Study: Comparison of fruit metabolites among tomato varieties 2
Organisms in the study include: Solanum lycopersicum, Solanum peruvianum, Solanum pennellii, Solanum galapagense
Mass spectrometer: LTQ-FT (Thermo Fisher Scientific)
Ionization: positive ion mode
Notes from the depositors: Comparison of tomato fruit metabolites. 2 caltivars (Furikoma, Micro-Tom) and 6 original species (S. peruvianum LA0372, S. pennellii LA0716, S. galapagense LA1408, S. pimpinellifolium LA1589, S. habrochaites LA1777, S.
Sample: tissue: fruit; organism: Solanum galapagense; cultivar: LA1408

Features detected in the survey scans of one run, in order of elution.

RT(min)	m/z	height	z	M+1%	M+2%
2.81	553.601	2.3e4	-	-	-
2.81	379.040	5.5e3	-	-	-
2.84	641.273	6.2e3	-	-	-
2.92	1361.265	1.2e4	-	-	-
2.95	811.439	1.5e4	-	-	-
2.95	1125.692	8.9e3	-	-	-
2.95	553.925	5.7e3	-	-	-
2.98	265.954	7.3e4	-	-	-
2.98	267.951	7.2e4	-	-	-
2.98	378.036	6.9e4	-	-	-
2.98	811.401	4.7e4	-	-	-
2.98	553.264	3.7e4	3	110	-
2.98	540.613	3.0e4	-	-	-
2.98	415.199	2.6e4	-	-	-
2.98	819.418	2.5e4	-	-	-
2.98	415.449	1.8e4	-	-	-
2.98	394.313	1.3e4	-	-	-
2.98	1114.566	1.1e4	2	133	-
2.98	377.042	1.1e4	-	-	-
2.98	1495.787	9.9e3	-	-	-
2.98	812.923	9.0e3	-	-	-
2.98	610.314	3.9e3	-	-	-
3.00	1101.697	7.7e4	-	-	-
3.00	810.377	5.3e4	2	82	-
3.00	810.936	3.1e4	-	-	-
3.00	1218.555	3.0e4	-	-	-
3.00	570.327	3.0e4	-	-	-
3.00	829.387	2.3e4	-	-	-
3.00	269.948	1.8e4	-	-	-
3.00	380.033	1.8e4	-	-	-
3.00	312.999	1.6e4	-	-	-
3.00	625.278	1.4e4	-	-	-
3.00	313.992	1.3e4	-	-	-
3.00	265.952	1.3e4	-	-	-
3.00	810.344	9.1e3	2	140	-
3.03	1140.662	1.2e4	-	-	-
3.03	612.292	1.2e4	-	-	-
3.11	311.990	1.1e4	-	-	-
3.11	309.988	5.3e3	-	-	-
3.19	1361.786	5.9e3	-	-	-
3.22	830.398	1.1e4	-	-	-
3.22	379.039	7.6e3	-	-	-
3.22	1360.767	6.8e3	2	187	-
3.25	611.278	1.3e4	-	-	-
3.25	625.279	9.6e3	-	-	-
3.25	819.921	6.9e3	-	-	-
3.25	541.283	5.5e3	-	-	-
3.25	818.394	4.9e3	-	-	-
3.27	811.384	1.3e4	-	-	-
3.27	378.030	8.0e3	-	-	-
3.27	310.998	7.4e3	-	-	-
3.27	811.454	5.7e3	-	-	-
3.30	1217.556	2.3e4	-	-	-
3.30	1119.724	1.3e4	-	-	-
3.30	1115.555	9.5e3	-	-	-
3.36	394.315	6.2e3	-	-	-
3.38	810.434	3.2e4	1	39	-
3.38	810.466	6.1e3	-	-	-
3.41	553.266	4.2e4	3	82	-
3.44	376.040	5.2e4	-	-	-
3.44	1139.670	1.1e4	-	-	-
3.44	610.263	1.0e4	-	-	-
3.44	609.243	7.9e3	1	46	-
3.47	378.036	5.8e4	-	-	-
3.47	236.184	3.5e4	-	-	-
3.47	1125.689	1.0e4	-	-	-
3.47	308.978	6.3e3	-	-	-
3.47	311.006	5.5e3	-	-	-
3.55	267.951	5.7e4	-	-	-
3.55	810.956	5.8e3	-	-	-
3.55	1123.640	4.3e3	-	-	-
3.58	1124.698	1.8e4	-	-	-
3.58	834.420	1.3e4	-	-	-
3.58	540.951	1.2e4	-	-	-
3.58	313.000	1.2e4	-	-	-
3.58	570.315	5.0e3	-	-	-
3.60	553.245	6.0e3	-	-	-
3.63	811.379	7.3e3	-	-	-
3.66	829.398	2.3e4	-	-	-
3.66	415.199	1.3e4	-	-	-
3.72	821.910	7.3e3	-	-	-
3.74	267.950	4.7e4	-	-	-
3.74	1361.766	1.1e4	-	-	-
3.74	819.920	6.5e3	-	-	-
3.74	540.603	3.4e3	3	106	-
3.77	553.935	8.0e3	-	-	-
3.77	267.946	6.1e3	-	-	-
3.80	609.292	6.6e4	-	-	-
3.80	309.005	5.4e4	-	-	-
3.80	1115.567	1.0e4	-	-	-
3.80	311.998	5.5e3	-	-	-
3.88	830.392	8.8e3	-	-	-
3.91	1101.711	6.1e4	-	-	-
3.91	810.937	2.6e4	-	-	-
3.91	811.382	1.3e4	-	-	-
3.91	309.001	6.9e3	-	-	-
3.94	269.949	1.5e4	-	-	-
3.94	553.587	7.6e3	-	-	-
3.97	265.954	5.7e4	-	-	-
3.97	553.266	4.7e4	-	-	-
3.97	313.993	1.3e4	-	-	-
3.97	236.180	5.1e3	-	-	-
3.97	1217.508	4.9e3	-	-	-
3.97	310.008	4.4e3	-	-	-
3.99	812.415	2.4e4	-	-	-
3.99	1115.056	1.5e4	-	-	-
3.99	377.042	1.1e4	-	-	-
4.02	834.420	9.1e3	-	-	-
4.02	810.349	4.2e3	-	-	-
4.05	1123.690	3.4e4	-	-	-
4.05	553.253	1.0e4	-	-	-
4.05	570.316	4.9e3	-	-	-
4.05	376.046	4.1e3	-	-	-
4.08	610.262	9.8e3	-	-	-
4.10	380.033	1.8e4	-	-	-
4.10	310.998	7.5e3	-	-	-
4.10	1123.641	7.1e3	-	-	-
4.10	311.999	6.9e3	-	-	-
4.10	810.847	5.7e3	-	-	-
4.19	1115.070	1.4e4	-	-	-
4.28	378.036	6.3e4	1	13	-
4.28	310.008	4.1e3	-	-	-
4.31	415.199	1.4e4	-	-	-
4.37	641.273	5.4e3	-	-	-
4.37	609.318	4.3e3	-	-	-
4.40	610.314	6.2e3	-	-	-
4.43	236.184	3.5e4	-	-	-
4.43	1361.770	8.5e3	-	-	-
4.52	812.929	5.5e3	-	-	-
4.55	811.886	5.5e3	-	-	-
4.64	611.277	9.4e3	-	-	-
4.67	377.042	8.7e3	-	-	-
4.67	1495.783	8.3e3	-	-	-
4.67	310.977	5.5e3	-	-	-
4.70	415.450	1.0e4	-	-	-
4.70	308.008	4.4e3	-	-	-
4.73	1114.563	1.5e4	-	-	-
4.73	810.345	6.0e3	-	-	-
4.76	311.002	4.8e4	-	-	-
4.79	810.467	5.3e3	-	-	-
4.82	609.318	5.9e3	-	-	-
4.85	269.948	1.8e4	-	-	-
4.85	811.452	6.6e3	-	-	-
4.85	641.272	6.2e3	-	-	-
4.85	818.897	6.1e3	-	-	-
4.85	309.988	4.2e3	-	-	-
4.88	1102.709	4.5e4	-	-	-
4.88	540.948	1.6e4	-	-	-
4.88	1361.271	1.5e4	-	-	-
4.88	821.412	7.3e3	-	-	-
4.91	376.034	8.9e3	-	-	-
5.00	829.393	2.9e4	-	-	-
5.00	610.244	6.2e3	-	-	-
5.03	1217.570	2.4e4	-	-	-
5.03	1361.767	1.3e4	-	-	-
5.03	1116.063	9.4e3	-	-	-
5.03	570.315	6.9e3	-	-	-
5.03	810.345	6.4e3	-	-	-
5.03	1217.510	6.2e3	-	-	-
5.09	309.005	5.1e4	-	-	-
5.09	1103.710	1.6e4	-	-	-
5.09	313.993	1.2e4	-	-	-
5.12	810.381	4.2e4	-	-	-
5.12	612.292	1.1e4	-	-	-
5.12	821.410	1.0e4	-	-	-
5.12	810.846	6.6e3	-	-	-
5.15	641.273	8.2e3	-	-	-
5.15	810.467	3.9e3	-	-	-
5.18	265.954	5.5e4	-	-	-
5.27	309.005	4.4e4	-	-	-
5.36	609.317	5.0e3	-	-	-
5.36	235.129	2.7e3	-	-	-
5.39	312.999	1.6e4	-	-	-
5.42	1123.688	3.9e4	-	-	-
5.42	1218.570	2.0e4	-	-	-
5.42	1139.661	1.8e4	-	-	-
5.42	1118.725	1.3e4	-	-	-
5.42	309.000	5.3e3	-	-	-
5.45	1101.704	6.8e4	-	-	-
5.45	819.420	2.4e4	-	-	-
5.45	553.933	1.7e4	-	-	-
5.45	811.903	1.6e4	-	-	-
5.45	810.950	1.5e4	-	-	-
5.45	821.915	1.1e4	-	-	-
5.45	1125.695	1.1e4	-	-	-
5.45	1115.572	8.1e3	-	-	-
5.45	1217.506	6.9e3	-	-	-
5.48	378.036	6.2e4	-	-	-
5.48	1361.269	1.2e4	-	-	-
5.48	830.397	1.0e4	-	-	-
5.48	378.031	9.7e3	-	-	-
5.48	541.283	8.4e3	-	-	-
5.51	267.951	6.5e4	1	10	27
5.51	811.439	1.4e4	-	-	-
5.51	625.279	1.3e4	-	-	-
5.51	1119.735	9.7e3	-	-	-
5.54	311.002	6.3e4	-	-	-
5.54	570.328	3.6e4	2	62	-
5.54	415.199	2.0e4	-	-	-
5.54	380.033	1.7e4	-	-	-
